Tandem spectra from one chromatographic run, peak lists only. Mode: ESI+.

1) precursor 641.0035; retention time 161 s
mz: [631.2716, 622.0185, 603.0269, 602.0176, 518.0189, 434.8643, 392.8693, 323.1864]
intensity: [82, 77, 137, 999, 100, 79, 79, 100]

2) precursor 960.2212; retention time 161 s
mz: [646.0077, 645.0131, 644.0115, 357.1952, 343.2163, 341.2020, 340.1875, 339.1834, 339.1451, 134.9750]
intensity: [61, 153, 999, 175, 44, 171, 126, 411, 46, 50]

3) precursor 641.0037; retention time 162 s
mz: [622.0286, 603.0204, 602.0211, 477.9892, 455.9824, 339.1906]
intensity: [203, 246, 999, 98, 96, 113]

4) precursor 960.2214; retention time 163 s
mz: [646.0198, 645.0088, 644.0095, 622.0228, 496.8225, 357.1973, 341.2012, 340.1902, 339.1846]
intensity: [34, 106, 999, 84, 36, 55, 164, 126, 502]

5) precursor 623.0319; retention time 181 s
mz: [623.0319, 558.0153, 540.0035, 477.9854, 475.9886, 455.9828, 415.9656, 413.9702, 393.9635, 331.9430]
intensity: [999, 271, 843, 335, 186, 161, 116, 113, 196, 102]

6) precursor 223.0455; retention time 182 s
mz: [210.9927, 209.9931, 208.9935, 208.0121, 207.0131, 196.9533, 192.9779, 191.9810, 190.9809, 73.0094]
intensity: [112, 218, 999, 158, 899, 59, 64, 168, 800, 67]

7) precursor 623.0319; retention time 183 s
mz: [623.0319, 558.0151, 540.0034, 477.9849, 475.9892, 455.9833, 415.9656, 413.9705, 393.9634, 331.9436]
intensity: [999, 238, 776, 302, 174, 141, 114, 114, 158, 93]

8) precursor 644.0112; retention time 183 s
mz: [644.0109, 622.0275, 604.0239, 603.0244, 602.0203, 517.9952, 331.9390]
intensity: [999, 79, 53, 65, 407, 69, 70]

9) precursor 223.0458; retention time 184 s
mz: [210.9877, 209.9949, 208.9932, 208.0126, 207.0128, 196.9525, 192.9794, 191.9795, 190.9805, 169.0130]
intensity: [88, 144, 999, 110, 732, 68, 65, 123, 637, 83]

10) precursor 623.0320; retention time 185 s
mz: [623.0317, 558.0157, 540.0038, 477.9850, 475.9893, 455.9825, 415.9662, 413.9699, 393.9634, 331.9427]
intensity: [999, 293, 893, 339, 198, 169, 111, 124, 195, 108]

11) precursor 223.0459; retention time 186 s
mz: [208.9917, 208.0131, 207.0144, 198.9707, 196.9556, 190.9791, 176.9605, 132.9904, 122.9215, 84.9259]
intensity: [999, 255, 588, 128, 112, 786, 133, 104, 101, 127]

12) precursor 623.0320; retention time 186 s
mz: [623.0320, 558.0150, 540.0040, 477.9848, 475.9896, 455.9815, 415.9671, 413.9708, 393.9631, 331.9427]
intensity: [999, 280, 847, 309, 190, 178, 120, 121, 173, 109]

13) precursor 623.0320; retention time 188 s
mz: [623.0316, 558.0151, 541.0056, 540.0037, 477.9852, 475.9890, 455.9820, 415.9655, 413.9701, 393.9640]
intensity: [999, 265, 91, 829, 320, 189, 150, 111, 109, 172]

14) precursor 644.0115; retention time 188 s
mz: [644.0110, 639.9714, 602.0227, 582.0095, 566.8135, 445.7917, 408.8441, 90.9445]
intensity: [999, 62, 358, 65, 53, 52, 49, 79]

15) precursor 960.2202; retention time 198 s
mz: [686.0958, 646.0164, 645.0169, 644.0124, 357.1935, 342.2083, 341.1957, 340.1838, 339.2812, 339.1838]
intensity: [52, 61, 98, 999, 118, 90, 168, 116, 50, 427]

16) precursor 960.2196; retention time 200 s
mz: [645.0210, 644.0113, 622.0356, 357.1919, 343.2110, 341.1987, 340.1843, 339.1826, 337.1636, 226.9299]
intensity: [130, 999, 43, 96, 35, 238, 102, 508, 39, 52]

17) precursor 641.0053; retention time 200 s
mz: [641.0068, 622.0256, 603.0283, 602.0238, 574.8341, 466.7834, 118.9706]
intensity: [167, 156, 186, 999, 148, 156, 150]

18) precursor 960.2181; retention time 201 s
mz: [645.0052, 644.0111, 357.1952, 343.2175, 342.1986, 341.1992, 340.1863, 339.1837, 158.9425]
intensity: [178, 999, 67, 46, 38, 168, 110, 462, 48]

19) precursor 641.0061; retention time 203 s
mz: [641.0096, 622.0338, 602.0209, 500.8129, 434.8704, 339.1786]
intensity: [168, 134, 999, 116, 118, 111]

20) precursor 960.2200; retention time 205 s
mz: [823.8169, 645.0216, 644.0090, 357.1982, 343.2084, 341.1964, 340.1817, 339.1814]
intensity: [50, 216, 999, 86, 83, 301, 62, 381]

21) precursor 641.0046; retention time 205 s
mz: [622.0307, 603.0230, 602.0243, 510.8174, 458.8628]
intensity: [271, 134, 999, 122, 125]

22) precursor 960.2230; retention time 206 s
mz: [646.0146, 645.0214, 644.0125, 622.0403, 357.1965, 341.1972, 340.1834, 339.1807, 226.9301]
intensity: [58, 204, 999, 60, 144, 278, 123, 469, 54]

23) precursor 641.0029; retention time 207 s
mz: [622.0251, 603.0136, 602.0258, 563.0157, 502.8601, 366.8793, 298.8701, 247.9460]
intensity: [351, 198, 999, 177, 278, 291, 190, 174]

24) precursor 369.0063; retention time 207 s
mz: [328.9865, 297.9775, 251.9065, 247.9181, 246.9252, 232.8743, 188.8978, 138.9616, 120.9468, 100.9403]
intensity: [428, 587, 401, 489, 423, 423, 439, 423, 368, 999]

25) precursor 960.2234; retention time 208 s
mz: [645.0273, 644.0127, 622.0334, 494.9807, 357.1944, 343.2133, 341.1994, 340.1844, 339.1807, 158.9407]
intensity: [212, 999, 125, 46, 91, 45, 239, 143, 531, 67]

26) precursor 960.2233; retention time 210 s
mz: [873.9222, 645.0149, 644.0109, 622.0192, 357.1986, 343.2148, 341.1946, 340.1879, 339.1800, 337.1739]
intensity: [61, 108, 999, 58, 138, 68, 313, 135, 615, 57]

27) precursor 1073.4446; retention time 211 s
mz: [1053.4441, 500.0956, 498.0986, 439.2495, 327.1656, 326.1592, 308.1511, 243.0967, 227.9828, 215.0997]
intensity: [249, 677, 816, 917, 238, 992, 999, 436, 259, 283]

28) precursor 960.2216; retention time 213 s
mz: [645.0123, 644.0104, 357.1959, 343.2081, 341.2004, 340.1951, 339.1798, 158.9375, 115.0484]
intensity: [134, 999, 54, 60, 206, 64, 619, 59, 47]

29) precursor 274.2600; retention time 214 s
mz: [274.2594, 257.2554, 256.2498, 230.2303, 162.8975, 158.9042, 106.0551, 102.0571, 88.0418, 84.9244]
intensity: [999, 39, 128, 34, 22, 61, 65, 22, 73, 55]

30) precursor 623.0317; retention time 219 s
mz: [623.0312, 558.0142, 540.0032, 477.9852, 475.9886, 455.9821, 415.9667, 413.9711, 393.9631, 331.9424]
intensity: [999, 293, 960, 380, 201, 181, 129, 119, 224, 109]

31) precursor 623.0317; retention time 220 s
mz: [623.0316, 558.0153, 540.0035, 477.9849, 475.9886, 455.9828, 415.9657, 413.9693, 393.9633, 331.9430]
intensity: [999, 266, 870, 318, 204, 154, 99, 112, 205, 104]

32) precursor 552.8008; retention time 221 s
mz: [436.2412, 417.2058, 334.1629, 295.1530, 251.1237, 186.0923, 181.1126, 168.0792, 150.0651, 140.0810]
intensity: [295, 290, 182, 130, 249, 236, 409, 721, 466, 999]

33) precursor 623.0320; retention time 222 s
mz: [623.0312, 558.0148, 540.0038, 477.9854, 475.9885, 455.9824, 415.9657, 413.9697, 393.9632, 331.9438]
intensity: [999, 270, 821, 304, 164, 157, 106, 115, 178, 113]

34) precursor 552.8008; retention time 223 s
mz: [436.2369, 418.2104, 417.2049, 334.1671, 251.1212, 209.1100, 181.1113, 168.0784, 150.0664, 140.0805]
intensity: [318, 194, 424, 243, 250, 223, 322, 846, 705, 999]

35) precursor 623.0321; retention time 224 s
mz: [623.0311, 558.0145, 540.0040, 477.9850, 475.9892, 455.9821, 415.9661, 413.9701, 393.9634, 331.9436]
intensity: [999, 261, 850, 333, 179, 165, 119, 122, 190, 110]

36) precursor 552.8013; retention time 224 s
mz: [436.2393, 417.2068, 334.1674, 251.1230, 209.1085, 181.1124, 168.0786, 150.0657, 140.0803, 136.0862]
intensity: [270, 515, 264, 290, 184, 255, 939, 694, 999, 172]

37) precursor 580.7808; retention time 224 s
mz: [580.7805, 489.7276, 489.2267, 488.7249, 488.2249, 479.2225, 429.6835, 327.1400, 274.1302, 150.0654]
intensity: [234, 38, 170, 605, 999, 58, 62, 35, 87, 109]

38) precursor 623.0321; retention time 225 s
mz: [623.0320, 558.0153, 541.0084, 540.0037, 477.9850, 475.9895, 455.9827, 415.9656, 413.9701, 393.9635]
intensity: [999, 272, 106, 868, 331, 194, 166, 102, 125, 189]

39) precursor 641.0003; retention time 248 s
mz: [622.0280, 602.0190, 437.1898, 366.8663, 288.9012]
intensity: [490, 999, 326, 490, 299]

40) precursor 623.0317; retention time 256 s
mz: [623.0322, 558.0148, 540.0039, 477.9855, 475.9890, 455.9828, 415.9645, 413.9699, 393.9630, 331.9436]
intensity: [999, 280, 816, 319, 185, 186, 107, 113, 182, 102]

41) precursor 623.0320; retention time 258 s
mz: [623.0319, 558.0146, 540.0042, 477.9848, 475.9895, 455.9818, 415.9658, 413.9701, 393.9631, 331.9439]
intensity: [999, 276, 808, 309, 170, 164, 109, 118, 188, 98]

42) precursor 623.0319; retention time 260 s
mz: [623.0319, 558.0147, 541.0071, 540.0038, 477.9853, 475.9897, 455.9814, 415.9663, 413.9700, 393.9630]
intensity: [999, 270, 94, 815, 320, 195, 152, 116, 111, 175]

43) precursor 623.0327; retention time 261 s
mz: [623.0319, 558.0150, 540.0038, 477.9848, 475.9900, 455.9830, 415.9667, 413.9706, 393.9631, 331.9424]
intensity: [999, 259, 820, 299, 169, 148, 102, 104, 167, 86]

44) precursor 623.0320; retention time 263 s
mz: [623.0320, 558.0150, 540.0042, 477.9858, 475.9901, 455.9828, 415.9671, 413.9695, 393.9637, 331.9426]
intensity: [999, 299, 854, 353, 192, 173, 105, 113, 201, 105]

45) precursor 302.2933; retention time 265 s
mz: [302.2928, 284.2824, 263.9051, 252.9283, 189.9413, 148.9869, 106.0559, 88.0422, 84.9249, 70.0265]
intensity: [999, 204, 25, 31, 25, 35, 50, 43, 21, 24]

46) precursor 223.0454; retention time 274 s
mz: [209.9938, 208.9931, 208.0141, 207.0131, 192.9781, 190.9801, 188.9982, 176.9575, 150.9999, 84.9278]
intensity: [221, 999, 157, 753, 115, 829, 86, 94, 73, 83]

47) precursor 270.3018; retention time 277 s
mz: [270.3018, 226.2364, 224.9238, 192.8885, 187.2040, 186.2002, 184.1830, 134.8967, 102.0967, 84.9274]
intensity: [999, 14, 15, 14, 55, 355, 43, 15, 25, 11]

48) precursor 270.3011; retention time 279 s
mz: [270.3009, 226.2358, 187.2041, 186.2004, 184.1850, 144.9049, 102.0982]
intensity: [999, 12, 38, 306, 29, 10, 20]

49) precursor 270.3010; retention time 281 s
mz: [270.3011, 187.2044, 186.2007, 184.1854, 102.0960]
intensity: [999, 47, 336, 28, 30]

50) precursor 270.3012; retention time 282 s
mz: [270.3009, 187.2015, 186.2005, 184.1865, 147.0155, 140.8902, 114.8875, 102.0979, 85.0681, 84.9255]
intensity: [999, 38, 269, 36, 15, 12, 15, 26, 13, 15]

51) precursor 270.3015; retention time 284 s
mz: [270.3011, 187.1993, 187.0466, 186.2004, 184.1863, 160.9014, 158.9040, 132.8997, 102.0958, 84.9241]
intensity: [999, 47, 25, 336, 38, 34, 37, 37, 30, 27]

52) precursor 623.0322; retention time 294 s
mz: [623.0322, 558.0151, 540.0042, 477.9850, 475.9898, 455.9824, 415.9664, 413.9705, 393.9632, 331.9437]
intensity: [999, 282, 809, 338, 166, 172, 113, 112, 185, 90]

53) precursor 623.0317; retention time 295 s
mz: [623.0313, 558.0153, 541.0063, 540.0036, 477.9856, 475.9898, 455.9818, 415.9664, 413.9712, 393.9635]
intensity: [999, 243, 82, 801, 275, 162, 142, 105, 113, 141]

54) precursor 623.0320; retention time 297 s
mz: [623.0316, 558.0153, 541.0057, 540.0037, 477.9846, 475.9895, 455.9808, 415.9660, 413.9706, 393.9638]
intensity: [999, 252, 98, 753, 291, 175, 135, 116, 117, 192]

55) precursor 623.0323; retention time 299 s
mz: [623.0322, 558.0162, 540.0042, 477.9846, 475.9895, 455.9831, 415.9656, 413.9703, 393.9627, 331.9426]
intensity: [999, 260, 875, 326, 181, 158, 106, 117, 193, 106]

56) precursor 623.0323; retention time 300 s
mz: [623.0324, 558.0154, 541.0078, 540.0037, 477.9849, 475.9887, 455.9818, 415.9666, 413.9713, 393.9628]
intensity: [999, 289, 108, 856, 355, 200, 179, 110, 100, 192]

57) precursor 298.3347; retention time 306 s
mz: [298.3354, 255.2704, 250.9204, 188.2040, 186.2012, 184.1834, 170.9064, 158.9024, 95.0139, 84.9255]
intensity: [999, 44, 59, 44, 502, 45, 50, 108, 57, 78]

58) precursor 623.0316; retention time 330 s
mz: [623.0318, 558.0151, 540.0035, 477.9851, 475.9891, 455.9830, 415.9660, 413.9695, 393.9639, 331.9423]
intensity: [999, 283, 880, 317, 191, 170, 132, 109, 204, 113]

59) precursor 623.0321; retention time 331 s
mz: [623.0317, 558.0145, 540.0038, 477.9851, 475.9900, 455.9820, 415.9651, 413.9710, 393.9628, 331.9431]
intensity: [999, 270, 886, 327, 188, 167, 110, 131, 188, 101]

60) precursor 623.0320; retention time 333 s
mz: [623.0316, 558.0148, 541.0068, 540.0036, 477.9852, 475.9903, 455.9820, 415.9653, 413.9695, 393.9639]
intensity: [999, 258, 96, 812, 298, 163, 140, 107, 113, 156]

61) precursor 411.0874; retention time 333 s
mz: [411.0863, 326.8795, 219.0096, 206.9071]
intensity: [999, 29, 32, 31]

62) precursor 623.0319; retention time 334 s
mz: [623.0319, 558.0146, 540.0043, 477.9848, 475.9894, 455.9830, 415.9649, 413.9706, 393.9636, 331.9434]
intensity: [999, 289, 871, 301, 192, 181, 119, 134, 193, 111]

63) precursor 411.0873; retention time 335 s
mz: [411.0875, 188.8966, 157.0798]
intensity: [999, 61, 34]

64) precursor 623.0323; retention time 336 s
mz: [623.0322, 558.0158, 540.0037, 477.9846, 475.9898, 455.9825, 415.9670, 413.9697, 393.9636, 331.9430]
intensity: [999, 265, 857, 321, 174, 165, 110, 121, 179, 79]

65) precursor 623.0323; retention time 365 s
mz: [623.0325, 558.0150, 540.0037, 477.9853, 475.9899, 455.9829, 415.9651, 413.9698, 393.9640, 331.9438]
intensity: [999, 261, 819, 314, 184, 146, 124, 108, 175, 96]

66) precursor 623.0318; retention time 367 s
mz: [623.0317, 558.0143, 541.0059, 540.0037, 477.9846, 475.9892, 455.9821, 415.9658, 413.9709, 393.9631]
intensity: [999, 288, 101, 854, 311, 212, 182, 118, 128, 184]

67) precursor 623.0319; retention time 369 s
mz: [623.0319, 558.0146, 541.0078, 540.0040, 477.9857, 475.9898, 455.9836, 415.9680, 413.9708, 393.9625]
intensity: [999, 251, 90, 805, 287, 168, 162, 102, 99, 174]

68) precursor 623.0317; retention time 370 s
mz: [623.0322, 558.0151, 541.0078, 540.0038, 477.9849, 475.9907, 455.9832, 415.9658, 413.9696, 393.9630]
intensity: [999, 281, 102, 884, 361, 174, 164, 109, 110, 189]

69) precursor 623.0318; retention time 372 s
mz: [623.0317, 558.0142, 540.0035, 477.9847, 475.9887, 455.9823, 415.9661, 413.9700, 393.9636, 331.9427]
intensity: [999, 260, 819, 321, 177, 158, 116, 93, 169, 87]

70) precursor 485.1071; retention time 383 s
mz: [485.1091, 419.1895, 226.8786, 90.9441]
intensity: [999, 37, 43, 52]

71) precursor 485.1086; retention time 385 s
mz: [485.1070, 225.0357]
intensity: [999, 5]

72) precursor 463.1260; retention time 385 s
mz: [301.0473, 300.0500, 299.0487, 284.9951, 281.0381, 226.0260, 225.0255, 224.0471, 223.0455, 207.0131]
intensity: [188, 305, 999, 179, 373, 166, 902, 173, 599, 197]

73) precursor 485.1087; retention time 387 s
mz: [485.1082, 393.0553, 301.0561, 232.8912, 227.0229]
intensity: [999, 9, 9, 14, 9]

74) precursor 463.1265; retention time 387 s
mz: [301.0470, 300.0501, 299.0490, 284.9970, 281.0378, 227.0217, 226.0238, 225.0252, 223.0466, 207.0145]
intensity: [104, 201, 999, 124, 299, 118, 228, 982, 505, 162]

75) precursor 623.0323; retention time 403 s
mz: [623.0322, 558.0148, 540.0036, 477.9851, 475.9892, 455.9823, 415.9658, 413.9703, 393.9628, 331.9442]
intensity: [999, 307, 888, 350, 208, 171, 127, 127, 185, 114]

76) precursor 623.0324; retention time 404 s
mz: [623.0321, 558.0156, 540.0042, 477.9853, 475.9899, 455.9825, 415.9660, 413.9702, 393.9636, 331.9434]
intensity: [999, 277, 834, 339, 178, 158, 105, 118, 188, 108]

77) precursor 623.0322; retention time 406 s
mz: [623.0316, 558.0139, 540.0041, 477.9852, 475.9898, 455.9823, 415.9659, 413.9707, 393.9640, 331.9422]
intensity: [999, 263, 918, 347, 202, 181, 111, 123, 206, 105]

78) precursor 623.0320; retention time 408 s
mz: [623.0323, 558.0148, 541.0077, 540.0045, 477.9853, 475.9898, 455.9824, 415.9666, 413.9708, 393.9644]
intensity: [999, 255, 103, 806, 303, 191, 154, 106, 108, 184]

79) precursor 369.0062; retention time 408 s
mz: [297.4744, 237.4498, 196.8393]
intensity: [964, 941, 999]

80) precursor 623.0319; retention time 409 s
mz: [623.0316, 558.0150, 540.0040, 477.9857, 475.9891, 455.9823, 415.9656, 413.9698, 393.9632, 331.9421]
intensity: [999, 242, 822, 276, 176, 161, 109, 117, 177, 95]

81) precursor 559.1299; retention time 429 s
mz: [559.1286, 301.0512, 299.0496, 288.8331, 224.0406, 200.9322, 132.9679]
intensity: [999, 9, 9, 8, 9, 8, 12]

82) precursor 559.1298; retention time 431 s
mz: [559.1292, 357.0568, 284.9994, 227.0240]
intensity: [999, 7, 6, 5]

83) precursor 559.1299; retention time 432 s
mz: [559.1294, 244.8273, 242.8329, 184.8688, 158.9406]
intensity: [999, 14, 10, 15, 9]

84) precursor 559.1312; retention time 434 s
mz: [559.1292, 184.8690, 168.9123, 128.9260, 80.9128]
intensity: [999, 48, 22, 51, 24]

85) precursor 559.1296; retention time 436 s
mz: [559.1317, 290.9315, 170.9902, 158.9403, 132.9595]
intensity: [999, 32, 33, 34, 37]

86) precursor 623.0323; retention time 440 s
mz: [623.0320, 558.0154, 540.0043, 477.9854, 475.9891, 455.9839, 415.9671, 413.9708, 393.9634, 331.9439]
intensity: [999, 291, 810, 329, 186, 166, 117, 120, 177, 119]

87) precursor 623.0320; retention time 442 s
mz: [623.0313, 558.0142, 540.0037, 477.9847, 475.9886, 455.9830, 415.9664, 413.9709, 393.9633, 331.9427]
intensity: [999, 282, 811, 339, 153, 159, 115, 113, 173, 95]

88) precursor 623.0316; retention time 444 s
mz: [623.0314, 558.0156, 541.0066, 540.0043, 477.9858, 475.9888, 455.9818, 415.9660, 413.9704, 393.9643]
intensity: [999, 269, 110, 897, 318, 177, 178, 125, 129, 176]

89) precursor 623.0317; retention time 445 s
mz: [623.0314, 558.0157, 541.0081, 540.0037, 477.9856, 475.9879, 455.9826, 415.9648, 413.9699, 393.9639]
intensity: [999, 238, 96, 760, 299, 176, 151, 117, 108, 164]

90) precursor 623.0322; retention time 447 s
mz: [623.0320, 558.0144, 540.0042, 477.9855, 475.9902, 455.9817, 415.9656, 413.9701, 393.9640, 331.9427]
intensity: [999, 292, 949, 334, 213, 161, 128, 145, 222, 116]

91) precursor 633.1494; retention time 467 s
mz: [633.1495, 294.8536, 284.8003, 231.0448, 226.8612, 185.8719, 184.8686]
intensity: [999, 48, 45, 25, 40, 28, 36]

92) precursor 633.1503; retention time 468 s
mz: [633.1507, 359.0158, 358.0605, 357.0599, 356.0564, 284.8023, 226.8622, 184.8671]
intensity: [999, 6, 7, 13, 8, 9, 5, 10]

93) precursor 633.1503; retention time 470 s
mz: [633.1508, 359.0240, 357.0596, 356.0651, 355.0600, 346.7801, 226.9318, 223.0461, 184.8707, 158.9407]
intensity: [999, 6, 22, 6, 6, 8, 6, 7, 6, 6]

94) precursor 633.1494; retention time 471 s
mz: [633.1483, 430.7517, 363.8570, 346.7757, 294.8503, 252.8584, 242.8334, 226.9357, 184.8668, 80.9130]
intensity: [999, 25, 29, 28, 51, 23, 35, 29, 65, 46]

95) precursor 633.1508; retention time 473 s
mz: [633.1497, 430.8359, 346.7802, 294.8513, 284.8001, 226.9344, 226.8566, 200.9340, 184.8685, 90.9438]
intensity: [999, 31, 99, 41, 52, 41, 36, 34, 146, 47]

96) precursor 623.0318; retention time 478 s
mz: [623.0322, 558.0169, 540.0042, 477.9854, 475.9893, 455.9840, 415.9669, 413.9712, 393.9633, 331.9428]
intensity: [999, 260, 802, 298, 187, 145, 112, 96, 160, 99]

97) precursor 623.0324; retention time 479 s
mz: [623.0322, 558.0143, 540.0040, 477.9851, 475.9890, 455.9825, 415.9664, 413.9692, 393.9625, 331.9433]
intensity: [999, 297, 886, 365, 208, 162, 110, 142, 208, 108]

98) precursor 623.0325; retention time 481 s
mz: [623.0318, 558.0151, 541.0070, 540.0042, 477.9857, 475.9898, 455.9825, 415.9662, 413.9703, 393.9629]
intensity: [999, 299, 97, 861, 306, 175, 169, 95, 117, 152]

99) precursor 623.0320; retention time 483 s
mz: [623.0316, 558.0156, 540.0045, 477.9851, 475.9895, 455.9832, 415.9659, 413.9711, 393.9629, 331.9434]
intensity: [999, 226, 744, 301, 159, 147, 94, 94, 133, 96]

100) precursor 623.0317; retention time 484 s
mz: [623.0319, 558.0153, 541.0065, 540.0042, 477.9851, 475.9889, 455.9827, 415.9647, 413.9695, 393.9638]
intensity: [999, 287, 93, 786, 287, 192, 126, 102, 103, 155]

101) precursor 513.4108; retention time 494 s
mz: [513.4097, 302.8066, 284.8003, 283.2520, 256.2488, 242.8338, 184.8678, 182.8749, 162.8810, 107.9360]
intensity: [999, 54, 52, 42, 88, 91, 278, 55, 55, 43]

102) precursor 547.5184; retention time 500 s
mz: [547.5187, 530.4900, 228.1971, 227.1940, 211.1691, 210.1661]
intensity: [32, 39, 42, 258, 152, 999]

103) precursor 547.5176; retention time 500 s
mz: [530.4886, 227.1930, 211.1696, 210.1665, 184.8679]
intensity: [41, 196, 137, 999, 34]

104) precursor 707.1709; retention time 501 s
mz: [707.1701, 373.0961, 357.0522, 356.0636, 355.0532, 284.9997, 284.7973, 226.9327, 200.9337, 184.8686]
intensity: [999, 8, 16, 15, 9, 9, 18, 11, 14, 25]

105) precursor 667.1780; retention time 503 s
mz: [622.0253, 360.0208, 359.0198, 355.0587, 342.0082, 341.0078, 284.9983, 239.0788, 167.0326, 149.0189]
intensity: [465, 221, 999, 437, 214, 223, 204, 277, 200, 271]

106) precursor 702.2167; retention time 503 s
mz: [371.0923, 360.0150, 359.0203, 357.0627, 356.0610, 355.0630, 300.0508, 299.0479, 223.0454, 184.8690]
intensity: [227, 220, 508, 212, 169, 999, 189, 389, 289, 202]

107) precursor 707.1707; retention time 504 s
mz: [707.1717, 431.0865, 369.7906, 357.0598, 356.0620, 284.8026, 200.9316, 184.8674, 158.9399, 90.9436]
intensity: [999, 21, 18, 19, 28, 37, 52, 42, 19, 17]

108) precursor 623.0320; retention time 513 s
mz: [623.0319, 558.0150, 541.0065, 540.0038, 477.9858, 475.9898, 455.9818, 415.9668, 413.9694, 393.9638]
intensity: [999, 263, 104, 879, 351, 185, 148, 125, 118, 161]

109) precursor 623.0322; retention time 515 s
mz: [623.0311, 558.0153, 541.0067, 540.0042, 477.9839, 475.9895, 455.9818, 415.9663, 413.9706, 393.9637]
intensity: [999, 320, 101, 860, 312, 220, 181, 114, 137, 221]

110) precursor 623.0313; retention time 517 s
mz: [623.0312, 558.0148, 541.0056, 540.0037, 477.9850, 475.9895, 455.9815, 415.9668, 413.9704, 393.9629]
intensity: [999, 263, 98, 855, 323, 177, 167, 129, 98, 182]

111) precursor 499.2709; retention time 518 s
mz: [499.2697, 284.8025, 252.8585, 226.9330, 184.8667, 182.8715, 162.8868, 158.9393, 90.9430, 80.9134]
intensity: [999, 70, 37, 29, 174, 23, 26, 53, 54, 36]

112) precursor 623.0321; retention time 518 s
mz: [623.0317, 558.0144, 541.0056, 540.0033, 477.9854, 475.9899, 455.9823, 415.9658, 413.9709, 393.9632]
intensity: [999, 273, 116, 918, 361, 173, 158, 118, 126, 179]

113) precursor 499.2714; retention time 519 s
mz: [499.2711, 399.0535, 320.8559, 284.7970, 252.8616, 226.9374, 184.8660, 162.8813, 158.9434, 107.9336]
intensity: [999, 28, 26, 58, 37, 30, 234, 75, 41, 31]

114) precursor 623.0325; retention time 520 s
mz: [623.0316, 558.0156, 541.0067, 540.0043, 477.9846, 475.9885, 455.9839, 415.9655, 413.9693, 393.9641]
intensity: [999, 232, 82, 805, 283, 144, 141, 101, 111, 146]

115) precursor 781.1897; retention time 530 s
mz: [781.1918, 373.0923, 371.0966, 361.0209, 357.0581, 355.0601, 352.7975, 299.0504, 284.8055, 107.9366]
intensity: [999, 21, 18, 19, 49, 25, 19, 27, 34, 19]

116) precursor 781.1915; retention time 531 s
mz: [781.1918, 372.0970, 357.0566, 356.0610, 355.0607, 301.0486, 300.0549, 284.9973, 284.8004, 184.8689]
intensity: [999, 15, 30, 25, 47, 20, 18, 25, 17, 14]

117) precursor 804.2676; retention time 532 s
mz: [543.1165, 542.1222, 541.1182, 468.0969, 467.0995, 360.0516, 359.0480, 285.0220, 284.8009, 226.9338]
intensity: [206, 199, 999, 121, 717, 199, 575, 184, 290, 179]

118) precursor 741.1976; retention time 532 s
mz: [415.0284, 359.0201, 355.0596, 344.9664, 341.0078, 300.0498, 299.0489, 281.0379, 167.0311, 149.0199]
intensity: [280, 490, 203, 202, 243, 251, 999, 432, 191, 296]

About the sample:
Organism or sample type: Cyanobacteria
MS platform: maXis
Preparation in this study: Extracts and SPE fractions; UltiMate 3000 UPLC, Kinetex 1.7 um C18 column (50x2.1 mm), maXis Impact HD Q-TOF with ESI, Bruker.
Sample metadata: method: C18 reversed phase, ESI, maXis Q-TOF
Data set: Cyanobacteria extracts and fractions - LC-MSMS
